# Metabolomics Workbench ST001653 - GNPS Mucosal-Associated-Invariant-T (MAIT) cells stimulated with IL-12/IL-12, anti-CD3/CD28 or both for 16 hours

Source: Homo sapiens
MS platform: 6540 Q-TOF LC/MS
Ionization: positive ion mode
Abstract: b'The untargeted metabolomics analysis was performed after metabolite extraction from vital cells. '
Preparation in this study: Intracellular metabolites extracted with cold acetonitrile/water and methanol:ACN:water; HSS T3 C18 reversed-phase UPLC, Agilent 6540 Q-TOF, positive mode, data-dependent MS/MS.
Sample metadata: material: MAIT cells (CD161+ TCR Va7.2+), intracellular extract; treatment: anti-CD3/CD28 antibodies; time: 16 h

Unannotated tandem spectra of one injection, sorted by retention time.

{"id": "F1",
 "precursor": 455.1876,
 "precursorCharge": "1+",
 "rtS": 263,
 "masses": [101.9711, 136.0600, 136.1113, 254.0687, 320.8992, 328.3965, 328.6689, 350.8285, 359.8166, 370.8738, 376.1834, 385.2973, 385.4251, 396.7372, 398.7790, 398.9647, 408.7786, 455.1852],
 "heights": [82, 100, 6, 25, 13, 13, 6, 28, 7, 20, 5, 6, 5, 11, 5, 12, 11, 70]}

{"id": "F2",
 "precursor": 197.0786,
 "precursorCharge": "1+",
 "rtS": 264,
 "masses": [68.9402, 68.9757, 88.1059, 94.9920, 96.9585, 110.9149, 113.9857, 114.0249, 118.9183, 124.9373, 124.9527, 128.9006, 128.9257, 138.9625, 155.0852],
 "heights": [91, 4, 15, 7, 25, 65, 100, 6, 90, 60, 18, 76, 12, 37, 43]}

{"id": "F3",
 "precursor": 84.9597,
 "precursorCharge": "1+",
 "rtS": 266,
 "masses": [61.9269, 68.4508],
 "heights": [37, 100]}

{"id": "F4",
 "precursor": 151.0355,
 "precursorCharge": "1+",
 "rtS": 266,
 "masses": [60.9854, 66.0198, 67.0208, 68.0174, 68.9817, 69.9838, 97.0743],
 "heights": [7, 24, 8, 21, 100, 36, 16]}

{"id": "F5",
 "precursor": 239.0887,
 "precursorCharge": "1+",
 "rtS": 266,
 "masses": [74.9312, 74.9584, 91.0529, 97.1002, 117.9558, 137.8841, 140.9345, 140.9814, 172.8654, 181.9299, 181.9742, 202.8582, 211.0482, 222.9171],
 "heights": [100, 6, 55, 27, 39, 66, 77, 5, 13, 61, 4, 77, 37, 39]}

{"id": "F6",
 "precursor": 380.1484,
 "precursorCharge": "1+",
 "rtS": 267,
 "masses": [98.9598, 114.0441, 136.0594, 142.0261, 162.0213, 162.0535, 194.1899, 251.9323, 347.0433],
 "heights": [81, 73, 45, 66, 100, 6, 24, 53, 4]}

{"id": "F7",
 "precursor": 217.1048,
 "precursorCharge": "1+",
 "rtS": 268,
 "masses": [83.0481, 86.0093, 95.0584, 113.9072, 118.9185, 123.1186, 136.0073, 136.9203, 136.9344, 139.0324, 140.1527, 146.0262, 155.0965, 179.1102, 198.9315, 199.1853],
 "heights": [58, 14, 100, 58, 63, 8, 64, 39, 45, 18, 12, 14, 6, 9, 40, 33]}

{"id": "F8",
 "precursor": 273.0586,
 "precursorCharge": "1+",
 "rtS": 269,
 "masses": [60.0449, 62.0074, 136.9226, 147.8711, 147.9800, 160.0292, 160.0840, 215.9950, 221.1376, 232.7980, 232.8381, 239.2761],
 "heights": [66, 10, 24, 38, 59, 100, 5, 31, 24, 16, 67, 21]}

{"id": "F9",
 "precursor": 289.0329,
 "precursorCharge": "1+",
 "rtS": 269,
 "masses": [84.0793, 85.0531, 138.0635, 170.9470, 208.1069, 208.8395, 211.8689, 211.9033, 211.9358, 211.9566, 224.8335],
 "heights": [100, 11, 15, 32, 60, 67, 77, 11, 6, 6, 40]}

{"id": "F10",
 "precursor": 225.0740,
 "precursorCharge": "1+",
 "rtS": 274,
 "masses": [91.0527, 91.0958, 97.9443, 110.0688, 110.1147, 131.0570, 131.0776, 134.0527, 138.9621, 139.0300, 153.9075, 158.8789, 160.9288, 160.9527, 165.1111, 165.1330, 182.9018],
 "heights": [71, 5, 43, 100, 6, 46, 8, 15, 93, 4, 22, 67, 53, 10, 48, 6, 25]}

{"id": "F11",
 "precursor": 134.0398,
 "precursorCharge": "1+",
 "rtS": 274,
 "masses": [60.9867, 66.0898, 75.0034, 85.1175, 89.0752, 92.9008, 118.9188, 118.9414, 119.0360, 121.0897],
 "heights": [100, 32, 67, 8, 4, 82, 47, 6, 65, 27]}

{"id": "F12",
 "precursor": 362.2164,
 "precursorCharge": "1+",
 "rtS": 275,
 "masses": [87.1004, 90.9014, 123.1131, 123.9685, 135.0290, 136.0605, 175.9180, 187.0573, 203.0532, 204.0842, 205.0669, 244.1169, 245.1967, 275.2937, 286.8393, 290.8676, 326.9130, 327.8443],
 "heights": [49, 62, 22, 72, 22, 47, 72, 100, 96, 72, 56, 21, 33, 23, 22, 30, 20, 43]}

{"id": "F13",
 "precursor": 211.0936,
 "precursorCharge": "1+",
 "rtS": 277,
 "masses": [68.9415, 72.0788, 82.9457, 84.9586, 88.9552, 94.0245, 118.9215, 122.9678, 135.8903, 136.9250, 140.9625, 193.0123],
 "heights": [23, 22, 7, 100, 44, 66, 63, 72, 47, 70, 15, 6]}

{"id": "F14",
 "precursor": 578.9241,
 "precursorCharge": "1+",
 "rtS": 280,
 "masses": [137.0630, 155.0357, 164.0561, 178.0703, 248.0748, 297.9008, 323.6959, 333.8602, 407.8396, 422.9343, 426.8668, 442.1542, 443.1199, 447.8866, 486.3667, 510.6868, 543.7816, 560.9039],
 "heights": [100, 17, 24, 53, 26, 16, 17, 13, 26, 74, 40, 90, 45, 25, 36, 57, 55, 58]}

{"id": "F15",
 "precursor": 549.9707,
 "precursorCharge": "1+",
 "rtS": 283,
 "masses": [84.9610, 136.0655, 137.0658, 157.1371, 169.0366, 226.1332, 287.8848, 295.3333, 378.8907, 379.9343, 417.9369, 431.7949, 452.2309, 452.9985, 495.6880, 503.1659, 531.9562, 532.9547],
 "heights": [83, 31, 62, 88, 22, 11, 15, 13, 12, 13, 23, 37, 14, 22, 38, 86, 100, 40]}

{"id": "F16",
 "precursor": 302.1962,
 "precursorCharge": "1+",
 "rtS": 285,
 "masses": [85.0623, 94.8549, 98.9840, 112.9900, 136.0592, 165.9072, 170.9967, 182.1169, 188.0364, 199.0498, 202.1086, 215.8660, 218.8150, 224.2489, 231.8595, 246.1337, 253.9004, 302.1930],
 "heights": [88, 18, 48, 33, 84, 21, 85, 20, 23, 23, 44, 39, 19, 30, 23, 27, 100, 46]}

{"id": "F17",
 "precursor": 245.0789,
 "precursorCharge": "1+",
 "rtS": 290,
 "masses": [110.9711, 124.8939, 126.8779, 160.8951, 166.0844, 172.8602, 215.0866, 231.8506],
 "heights": [94, 29, 100, 54, 93, 87, 84, 17]}

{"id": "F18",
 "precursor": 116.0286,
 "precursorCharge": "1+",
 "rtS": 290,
 "masses": [60.9855, 61.0069, 70.0644, 70.9051, 73.0270, 74.9303, 77.1116, 89.9408, 102.9258],
 "heights": [100, 8, 68, 4, 25, 34, 5, 5, 28]}

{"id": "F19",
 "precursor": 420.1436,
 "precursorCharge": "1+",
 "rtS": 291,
 "masses": [106.0748, 130.0841, 130.1153, 162.0223, 193.9751, 288.9842, 323.7943, 345.2904, 347.1210, 347.9578, 350.7840, 350.8648, 356.7991, 401.4705],
 "heights": [13, 74, 6, 34, 13, 22, 26, 31, 14, 6, 100, 7, 23, 19]}

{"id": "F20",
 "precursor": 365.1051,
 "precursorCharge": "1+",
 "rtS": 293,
 "masses": [112.8466, 113.1018, 136.0628, 148.0606, 195.9476, 205.0300, 212.8477, 230.7324, 285.7985, 305.8653, 313.7341, 316.8727, 353.8581, 355.2899],
 "heights": [19, 13, 73, 61, 10, 41, 65, 25, 6, 83, 37, 100, 16, 14]}

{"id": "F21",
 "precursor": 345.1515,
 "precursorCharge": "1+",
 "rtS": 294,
 "masses": [136.0627, 136.1054, 145.0531, 190.8435, 191.1686, 228.8254, 243.8050, 250.8481, 274.0467, 277.1828, 287.0473, 287.7946, 319.0134, 329.1724],
 "heights": [100, 10, 46, 16, 4, 21, 43, 8, 8, 5, 9, 31, 15, 23]}

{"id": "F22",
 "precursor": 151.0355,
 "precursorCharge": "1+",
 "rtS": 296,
 "masses": [68.0146, 68.9419, 68.9828, 69.9828, 82.0125, 82.0359, 83.9511, 122.9655, 133.9073],
 "heights": [14, 23, 100, 27, 33, 5, 19, 23, 4]}

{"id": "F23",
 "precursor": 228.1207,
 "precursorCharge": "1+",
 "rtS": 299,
 "masses": [81.0692, 84.9601, 84.9994, 85.0120, 96.9365, 112.9672, 130.8857, 136.0025, 137.9601, 156.8887, 164.9176, 182.9357, 228.1187],
 "heights": [54, 100, 6, 13, 12, 10, 16, 7, 4, 28, 10, 18, 7]}

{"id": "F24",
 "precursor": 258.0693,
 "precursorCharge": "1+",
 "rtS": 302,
 "masses": [91.8934, 128.0000, 128.0469, 158.0099, 158.0446, 186.0726, 198.9285, 199.0671, 200.0587, 200.9169, 208.0809, 213.1213, 218.9338, 218.9669, 225.0082, 232.8724, 251.9023],
 "heights": [18, 100, 6, 52, 4, 35, 85, 9, 51, 5, 4, 5, 35, 6, 28, 8, 10]}

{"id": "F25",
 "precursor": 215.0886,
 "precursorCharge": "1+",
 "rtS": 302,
 "masses": [84.9601, 87.9433, 102.0926, 111.0415, 125.9455, 129.9806, 140.9148, 142.1226, 198.9261, 199.1216, 200.9544, 201.8952],
 "heights": [30, 25, 37, 68, 11, 6, 45, 49, 21, 8, 8, 100]}

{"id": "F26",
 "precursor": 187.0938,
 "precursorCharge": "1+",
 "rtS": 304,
 "masses": [60.9367, 86.9409, 86.9733, 96.9628, 97.0625, 98.9838, 100.9567, 101.9592, 140.9631, 141.0070, 147.9081],
 "heights": [39, 39, 4, 29, 42, 24, 100, 93, 70, 6, 13]}

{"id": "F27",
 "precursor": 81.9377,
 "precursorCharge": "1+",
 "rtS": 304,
 "masses": [65.9639, 81.9385],
 "heights": [29, 100]}

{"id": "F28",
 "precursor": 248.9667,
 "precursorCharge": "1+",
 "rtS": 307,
 "masses": [69.0715, 77.0366, 77.0649, 108.0065, 146.0178, 159.2049, 203.0545, 212.9466, 212.9581, 219.1188, 232.8972],
 "heights": [90, 100, 6, 5, 12, 50, 29, 29, 8, 21, 73]}

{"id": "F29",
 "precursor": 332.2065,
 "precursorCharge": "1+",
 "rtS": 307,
 "masses": [67.0533, 72.9370, 115.0379, 115.0980, 129.8692, 152.0587, 164.8730, 199.8048, 212.9767, 213.0033, 254.8542, 314.1512, 318.7844, 328.2755],
 "heights": [48, 66, 100, 5, 9, 64, 32, 6, 39, 7, 7, 13, 26, 7]}

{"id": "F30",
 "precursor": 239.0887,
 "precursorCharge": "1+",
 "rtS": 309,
 "masses": [70.0653, 70.0959, 72.9341, 100.9296, 124.8771, 165.9562, 172.8618, 173.9323, 177.9178, 200.9238, 201.1439, 209.9855, 224.0872],
 "heights": [100, 13, 82, 38, 41, 9, 45, 11, 4, 10, 11, 77, 16]}

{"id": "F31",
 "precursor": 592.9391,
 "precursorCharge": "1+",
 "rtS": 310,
 "masses": [97.0246, 97.0442, 136.0601, 152.0551, 268.9588, 363.0005, 375.9103, 390.8138, 447.8470, 457.2931, 468.3948, 496.8028, 517.3201, 526.8024, 527.1537, 560.9121, 561.2129],
 "heights": [26, 6, 55, 37, 12, 13, 10, 11, 8, 9, 26, 17, 11, 22, 11, 100, 5]}

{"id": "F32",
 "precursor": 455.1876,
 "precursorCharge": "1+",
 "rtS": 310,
 "masses": [126.9747, 136.0599, 150.9603, 194.0667, 260.9015, 263.1797, 310.9182, 314.8122, 331.7675, 338.2218, 342.9018, 343.8361, 353.9408, 357.9863, 378.8191, 384.8492, 392.7257, 435.2750],
 "heights": [17, 43, 33, 44, 100, 22, 14, 68, 41, 12, 59, 11, 15, 27, 25, 43, 40, 47]}

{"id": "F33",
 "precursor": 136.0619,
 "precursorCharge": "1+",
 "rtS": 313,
 "masses": [62.9821, 63.0473, 77.0031, 93.0429, 94.8937, 96.9490, 118.9208, 120.9528, 120.9974, 121.0368, 121.0587, 121.0914, 124.8914, 136.0600],
 "heights": [47, 6, 6, 17, 9, 23, 100, 83, 5, 36, 6, 9, 16, 62]}

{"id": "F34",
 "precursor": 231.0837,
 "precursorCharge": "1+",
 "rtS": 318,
 "masses": [71.9399, 72.0788, 84.0794, 84.9597, 84.9937, 85.0285, 145.1260, 146.9188, 150.9095, 172.9359, 174.0820, 180.8465, 182.9364, 189.0477, 216.9005, 216.9502, 231.0857],
 "heights": [40, 29, 36, 100, 8, 68, 14, 16, 9, 65, 39, 6, 64, 46, 76, 8, 40]}

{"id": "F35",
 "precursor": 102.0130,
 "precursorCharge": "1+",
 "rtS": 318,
 "masses": [60.9860, 62.9817, 66.9838, 68.9653, 71.9520],
 "heights": [100, 13, 4, 11, 4]}

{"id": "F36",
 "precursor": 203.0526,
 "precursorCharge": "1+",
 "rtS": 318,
 "masses": [62.0599, 62.0869, 69.0689, 70.9198, 86.9521, 99.9420, 99.9992, 102.9755, 104.9571, 119.0085, 119.0419, 130.8895, 130.9250, 160.0581],
 "heights": [100, 6, 89, 20, 66, 67, 5, 12, 38, 71, 7, 92, 7, 34]}

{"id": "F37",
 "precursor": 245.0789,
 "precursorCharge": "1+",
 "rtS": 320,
 "masses": [70.0640, 70.0864, 70.1016, 70.9785, 73.9864, 85.0858, 99.9611, 99.9920, 100.0214, 128.8677, 140.9102, 146.1159, 146.1565, 161.9272, 188.9033, 206.9150, 206.9601, 206.9740],
 "heights": [98, 9, 6, 13, 23, 100, 90, 6, 38, 30, 48, 82, 5, 27, 36, 100, 11, 11]}

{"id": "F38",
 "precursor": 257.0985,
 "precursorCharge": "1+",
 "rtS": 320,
 "masses": [82.9793, 84.9593, 111.8661, 172.8620, 172.8935, 194.8781, 198.9301, 200.9176, 200.9350, 217.1997, 223.9497, 228.8715, 240.0246],
 "heights": [22, 100, 52, 43, 8, 68, 23, 56, 18, 23, 70, 34, 9]}

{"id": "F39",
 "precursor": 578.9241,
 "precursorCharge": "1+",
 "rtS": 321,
 "masses": [113.9094, 136.0608, 164.0536, 177.0638, 181.9648, 324.0271, 333.2001, 370.6587, 396.8351, 446.8831, 447.8839, 477.1393, 477.6727, 515.7307, 530.3694, 542.8965, 560.9095, 560.9567],
 "heights": [14, 100, 22, 32, 29, 18, 36, 31, 46, 15, 34, 54, 45, 48, 12, 50, 62, 13]}

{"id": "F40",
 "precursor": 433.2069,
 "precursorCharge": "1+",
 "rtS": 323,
 "masses": [136.0610, 137.0563, 155.0677, 156.1097, 164.9203, 287.8600, 287.9037, 296.6870, 338.8247, 353.2691, 354.8823, 354.8975, 357.7744, 358.8181, 366.8859, 370.0546, 393.1822, 415.7809],
 "heights": [100, 65, 25, 21, 40, 50, 6, 6, 18, 91, 40, 23, 28, 42, 17, 9, 5, 23]}

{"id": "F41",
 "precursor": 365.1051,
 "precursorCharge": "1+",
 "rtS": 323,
 "masses": [136.0633, 141.0724, 149.0669, 155.0836, 191.0716, 220.8697, 247.9250, 266.2891, 301.8092, 303.8004, 327.8069, 365.1076],
 "heights": [100, 34, 52, 7, 14, 41, 15, 37, 33, 13, 26, 10]}

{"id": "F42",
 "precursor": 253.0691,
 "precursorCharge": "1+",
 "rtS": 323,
 "masses": [81.0691, 84.8909, 105.1088, 136.9298, 136.9611, 155.1726, 168.0640, 182.9316, 182.9862, 194.8592, 194.9068, 206.8236, 207.8794, 219.1136, 219.2074, 221.8038, 235.8451, 235.8698],
 "heights": [14, 7, 44, 78, 6, 10, 69, 100, 4, 71, 8, 42, 79, 11, 6, 32, 47, 14]}

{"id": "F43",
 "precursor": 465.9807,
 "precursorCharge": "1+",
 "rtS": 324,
 "masses": [136.0579, 157.9039, 174.2134, 279.8954, 308.9531, 367.2207, 381.8417, 381.9239, 382.9928, 386.9991, 387.1086, 390.2477, 397.0696, 408.4011, 412.8436, 414.8738],
 "heights": [33, 13, 5, 27, 17, 27, 100, 8, 23, 5, 7, 25, 8, 6, 6, 12]}

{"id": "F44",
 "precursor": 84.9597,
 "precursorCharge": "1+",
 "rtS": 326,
 "masses": [80.4303],
 "heights": [100]}

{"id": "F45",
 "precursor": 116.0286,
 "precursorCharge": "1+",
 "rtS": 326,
 "masses": [60.9872, 61.0113, 70.0653, 71.0673, 72.0788, 72.9362, 72.9857, 75.0008, 90.9034, 90.9432],
 "heights": [67, 5, 100, 39, 20, 46, 52, 87, 68, 6]}

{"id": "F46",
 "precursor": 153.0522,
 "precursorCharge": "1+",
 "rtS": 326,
 "masses": [77.0531, 104.9551, 110.0719, 110.1026, 110.1174, 113.0483],
 "heights": [5, 7, 100, 4, 4, 37]}

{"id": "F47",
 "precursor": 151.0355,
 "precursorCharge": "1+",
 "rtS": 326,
 "masses": [66.0189, 68.9818, 69.9810, 70.9794, 93.9719, 96.9353, 110.0076, 111.9980, 135.1074],
 "heights": [56, 100, 50, 9, 4, 10, 11, 5, 19]}

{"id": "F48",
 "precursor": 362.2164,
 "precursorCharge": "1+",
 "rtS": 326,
 "masses": [84.0800, 118.9211, 133.9250, 136.0598, 153.0505, 212.9734, 225.8540, 243.8077, 255.7832, 262.1291, 267.9064, 273.7912, 282.8735, 291.8158, 292.8110, 308.8421, 326.3429, 326.8464],
 "heights": [49, 43, 33, 35, 31, 36, 33, 27, 73, 52, 37, 70, 20, 100, 21, 52, 68, 37]}

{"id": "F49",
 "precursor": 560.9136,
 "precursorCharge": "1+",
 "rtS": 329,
 "masses": [136.0531, 182.1593, 183.1308, 312.9464, 331.0580, 395.8234, 402.3561, 412.6941, 444.9259, 468.2725, 483.2252, 483.2858, 488.2023, 499.7008, 506.3105, 506.3576, 526.8341, 530.6299],
 "heights": [100, 7, 29, 44, 59, 91, 18, 7, 30, 60, 48, 7, 30, 55, 58, 10, 11, 16]}

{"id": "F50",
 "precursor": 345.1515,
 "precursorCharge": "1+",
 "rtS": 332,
 "masses": [97.0254, 117.1004, 117.1502, 136.0607, 157.2006, 181.0572, 204.8662, 207.0402, 264.8743, 264.9605, 265.3174, 266.7416, 267.8411, 293.8116, 293.8289, 307.1430, 311.0922],
 "heights": [19, 100, 5, 84, 8, 47, 39, 20, 52, 16, 5, 11, 55, 9, 6, 13, 7]}

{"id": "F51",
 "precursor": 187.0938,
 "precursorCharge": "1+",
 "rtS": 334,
 "masses": [60.9361, 60.9560, 72.9379, 73.0665, 84.9599, 89.9738, 100.9277, 101.0267, 101.9632, 106.9254, 122.9650, 128.9099, 136.0624, 141.9148, 169.0566],
 "heights": [52, 64, 14, 32, 60, 12, 11, 6, 69, 8, 100, 31, 38, 61, 45]}

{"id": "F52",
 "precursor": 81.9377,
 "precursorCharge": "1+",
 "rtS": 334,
 "masses": [69.8578, 81.9363],
 "heights": [5, 100]}

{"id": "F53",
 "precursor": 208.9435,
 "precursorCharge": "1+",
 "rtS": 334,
 "masses": [80.9465, 96.9350, 98.0277, 104.9335, 105.0680, 120.9534, 120.9821, 124.0435, 124.9881, 125.0105, 136.0583, 136.9039, 139.0407, 149.9153, 152.9769, 167.9159, 169.0160, 179.8832],
 "heights": [44, 39, 12, 15, 29, 38, 6, 15, 46, 8, 21, 42, 22, 6, 51, 16, 73, 100]}

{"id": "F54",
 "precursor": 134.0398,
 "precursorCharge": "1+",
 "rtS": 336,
 "masses": [60.9859, 62.9909, 74.0232, 75.0025, 86.0176, 92.9013, 98.9597],
 "heights": [100, 55, 40, 70, 51, 36, 31]}

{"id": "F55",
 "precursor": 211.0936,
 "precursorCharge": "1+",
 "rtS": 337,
 "masses": [96.9596, 97.0051, 120.9503, 122.9679, 136.0598, 136.9298, 138.9629, 152.9803],
 "heights": [100, 5, 30, 21, 16, 15, 17, 38]}

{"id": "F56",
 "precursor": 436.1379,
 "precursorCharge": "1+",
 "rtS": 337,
 "masses": [182.1082, 198.1397, 237.9540, 250.8390, 258.8246, 286.7907, 291.0775, 358.8226, 358.9001, 358.9261, 362.8523, 376.8394, 379.9414, 380.7474, 380.7978, 408.7110, 409.0974],
 "heights": [7, 14, 13, 56, 16, 20, 69, 100, 8, 4, 62, 54, 34, 60, 4, 18, 13]}

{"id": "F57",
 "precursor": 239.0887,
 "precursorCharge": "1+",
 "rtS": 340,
 "masses": [74.9302, 84.9605, 85.0050, 86.0951, 94.9556, 117.9553, 134.9123, 136.9282, 199.7991, 200.8581, 204.9046, 205.0607, 223.0917],
 "heights": [23, 93, 4, 71, 92, 12, 49, 14, 15, 25, 100, 11, 6]}

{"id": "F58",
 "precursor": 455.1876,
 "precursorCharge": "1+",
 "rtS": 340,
 "masses": [205.0707, 274.8273, 274.8795, 362.7989, 363.7953, 386.7870, 386.8578, 395.4424, 455.1936],
 "heights": [11, 29, 2, 3, 16, 2, 44, 10, 100]}

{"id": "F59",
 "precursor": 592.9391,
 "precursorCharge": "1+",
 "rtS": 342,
 "masses": [97.1199, 136.0599, 203.0841, 233.0767, 440.0764, 444.9207, 446.8837, 463.0135, 470.2253, 474.8760, 503.4467, 527.1360, 537.1710, 554.1481, 560.9001, 561.5945, 561.9141, 575.9217],
 "heights": [9, 24, 32, 55, 12, 23, 65, 21, 22, 47, 17, 100, 42, 54, 8, 9, 18, 11]}

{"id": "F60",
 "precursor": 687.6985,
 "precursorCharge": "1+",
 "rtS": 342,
 "masses": [90.9746, 104.1197, 136.0596, 146.9272, 248.0763, 248.1312, 250.0936, 284.2130, 284.2318, 517.7145, 526.7248, 547.9960, 581.4344, 628.8820, 646.5275],
 "heights": [66, 75, 60, 31, 96, 7, 48, 46, 9, 54, 77, 9, 10, 31, 100]}

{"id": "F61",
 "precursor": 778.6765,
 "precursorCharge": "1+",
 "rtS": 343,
 "masses": [83.0449, 125.9399, 136.0619, 497.4306, 567.8223, 608.8554, 655.6398, 668.4319, 683.8195, 696.1088, 700.2562, 700.4232, 713.9526, 717.6523, 727.7814, 732.9655, 733.5539, 762.7018],
 "heights": [17, 26, 54, 19, 29, 73, 100, 43, 40, 53, 46, 17, 95, 36, 30, 78, 76, 24]}

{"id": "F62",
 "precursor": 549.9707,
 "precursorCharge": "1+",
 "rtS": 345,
 "masses": [65.0133, 93.9977, 97.0265, 123.8720, 136.0612, 212.0257, 288.9207, 333.2476, 343.0453, 378.8939, 379.8877, 415.1218, 415.8594, 438.2820, 459.3067, 465.1492, 471.1205, 531.9597],
 "heights": [28, 14, 77, 17, 100, 25, 25, 12, 41, 8, 23, 10, 10, 8, 35, 28, 10, 21]}

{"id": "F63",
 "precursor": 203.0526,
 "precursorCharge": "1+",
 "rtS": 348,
 "masses": [62.0602, 62.0924, 71.0728, 78.9935, 82.0139, 101.9612, 111.0115, 117.9654, 122.9685, 123.0178, 126.9696, 135.1192, 144.0615],
 "heights": [100, 6, 31, 53, 31, 45, 50, 22, 73, 4, 45, 33, 38]}

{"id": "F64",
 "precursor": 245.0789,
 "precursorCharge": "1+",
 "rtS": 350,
 "masses": [71.0303, 101.8615, 136.9724, 138.0907, 184.1229, 191.9706, 194.8576, 218.0496],
 "heights": [26, 18, 15, 50, 100, 19, 67, 58]}

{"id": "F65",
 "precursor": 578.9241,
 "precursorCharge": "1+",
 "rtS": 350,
 "masses": [136.0614, 169.9930, 231.0734, 231.1132, 360.2852, 361.0114, 361.4219, 362.2971, 382.0511, 425.8619, 458.7410, 486.7141, 522.5870, 531.1342, 542.8933, 542.9590, 554.4245, 561.9044],
 "heights": [38, 17, 100, 8, 12, 13, 4, 14, 5, 39, 18, 32, 14, 39, 57, 8, 13, 15]}

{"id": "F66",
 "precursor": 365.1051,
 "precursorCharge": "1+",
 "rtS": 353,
 "masses": [179.9914, 187.0229, 203.0493, 231.2718, 251.7876, 276.8590, 277.1195, 280.9166, 288.0645, 288.1766, 288.2150, 301.8018, 301.8358, 302.8130, 305.7824, 307.8404, 328.7929, 358.7352],
 "heights": [16, 57, 72, 9, 22, 13, 25, 100, 12, 12, 11, 59, 17, 94, 78, 45, 65, 30]}

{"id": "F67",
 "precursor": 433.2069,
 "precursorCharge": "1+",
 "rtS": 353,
 "masses": [76.0183, 103.0462, 116.0177, 129.8858, 152.1395, 153.0928, 155.0683, 173.0783, 179.0496, 231.1395, 244.8839, 271.0733, 284.0438, 307.0921, 308.8003, 333.1122, 389.4593, 400.4405],
 "heights": [14, 11, 10, 31, 10, 11, 25, 83, 100, 22, 12, 74, 29, 18, 54, 60, 14, 32]}

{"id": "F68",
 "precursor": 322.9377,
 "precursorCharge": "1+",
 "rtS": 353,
 "masses": [155.1009, 217.1078, 228.8289, 266.8844, 296.8599],
 "heights": [21, 100, 27, 32, 69]}

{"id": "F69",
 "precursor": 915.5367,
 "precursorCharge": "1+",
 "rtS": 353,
 "masses": [211.0669, 225.0291, 269.0810, 324.1662, 411.2183, 484.6873, 595.1295, 703.1961, 854.8769, 854.9453, 856.1896, 876.5626, 876.7347, 881.5428, 901.8281, 902.0372],
 "heights": [20, 24, 17, 17, 19, 20, 7, 13, 6, 7, 11, 100, 6, 27, 28, 18]}

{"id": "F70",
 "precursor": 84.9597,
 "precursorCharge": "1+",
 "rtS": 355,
 "masses": [61.9283],
 "heights": [100]}

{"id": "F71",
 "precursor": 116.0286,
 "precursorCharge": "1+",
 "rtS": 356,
 "masses": [72.9353, 72.9868, 75.0025, 75.0416, 100.0175],
 "heights": [15, 94, 100, 8, 13]}

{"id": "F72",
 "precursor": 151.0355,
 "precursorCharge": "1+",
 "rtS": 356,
 "masses": [66.0179, 66.0517, 67.9445, 68.9815, 69.0254, 69.9835, 70.9781, 91.9016, 92.0843, 97.9361, 104.9562, 121.9982],
 "heights": [81, 5, 25, 100, 4, 19, 18, 12, 5, 40, 26, 5]}

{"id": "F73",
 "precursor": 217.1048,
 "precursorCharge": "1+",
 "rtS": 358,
 "masses": [62.0602, 84.9572, 96.9590, 98.9599, 101.0568, 101.9487, 110.9586, 136.9284, 173.0718, 182.9130, 184.8771, 190.9434, 198.9288, 198.9811, 199.9319, 201.7949, 208.8774, 217.1031],
 "heights": [53, 44, 36, 42, 87, 97, 10, 49, 17, 64, 100, 39, 80, 10, 49, 12, 14, 100]}

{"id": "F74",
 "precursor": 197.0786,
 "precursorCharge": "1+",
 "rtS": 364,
 "masses": [86.0965, 93.9647, 105.9837, 136.9281, 136.9519, 138.9616, 138.9993, 150.9109, 170.1102],
 "heights": [100, 49, 20, 46, 8, 64, 7, 58, 12]}
